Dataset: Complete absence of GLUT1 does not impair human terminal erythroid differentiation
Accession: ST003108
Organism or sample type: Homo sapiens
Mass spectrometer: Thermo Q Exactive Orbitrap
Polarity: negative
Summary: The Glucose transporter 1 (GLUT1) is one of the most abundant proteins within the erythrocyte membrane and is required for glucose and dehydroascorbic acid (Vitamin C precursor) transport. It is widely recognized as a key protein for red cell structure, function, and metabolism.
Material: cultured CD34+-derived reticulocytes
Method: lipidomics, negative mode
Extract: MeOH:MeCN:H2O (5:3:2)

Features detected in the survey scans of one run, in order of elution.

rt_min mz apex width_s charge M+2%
0.91 391.174 1.0e5 5 - -
0.91 394.148 2.0e4 4 - -
0.91 240.870 1.2e4 4 - -
0.91 257.176 1.1e4 4 - -
0.91 410.098 1.1e4 2 - -
0.91 178.087 1.0e4 4 - -
0.92 372.166 3.6e4 4 - -
0.92 369.192 1.5e4 3 - -
0.92 271.941 1.5e4 8 - -
0.92 174.954 1.2e4 4 - -
0.93 177.967 1.3e4 3 - -
0.93 265.181 9.1e4 5 1 -
0.93 236.991 1.4e4 11 - -
0.94 267.160 3.2e4 4 - -
0.94 150.001 1.5e4 13 - -
0.94 212.845 1.4e4 16 - -
0.94 273.136 1.2e4 2 - -
0.95 289.145 1.5e5 5 1 -
0.95 229.180 2.9e4 6 - -
0.95 141.021 1.4e4 4 - -
0.96 375.158 1.4e5 6 1 -
0.96 146.081 1.7e4 29 - -
0.97 221.118 5.5e4 8 - -
0.97 135.055 3.8e4 58 - -
0.97 223.145 3.3e4 56 - -
0.97 225.124 3.0e4 65 - -
0.97 1176.179 1.8e4 4 - -
0.98 213.149 1.9e5 5 1 -
0.98 169.122 1.4e5 7 1 -
0.98 179.859 1.1e5 29 - -
0.98 212.849 1.1e5 28 - -
0.98 402.177 4.0e4 5 - -
0.98 215.165 3.4e4 9 - -
0.98 207.102 3.0e4 6 - -
0.98 206.905 2.6e4 42 - -
0.98 139.050 2.4e4 47 - -
0.98 237.974 2.4e4 5 - -
0.98 155.864 2.3e4 19 - -
0.98 235.120 2.2e4 42 - -
0.98 245.150 1.9e4 20 - -
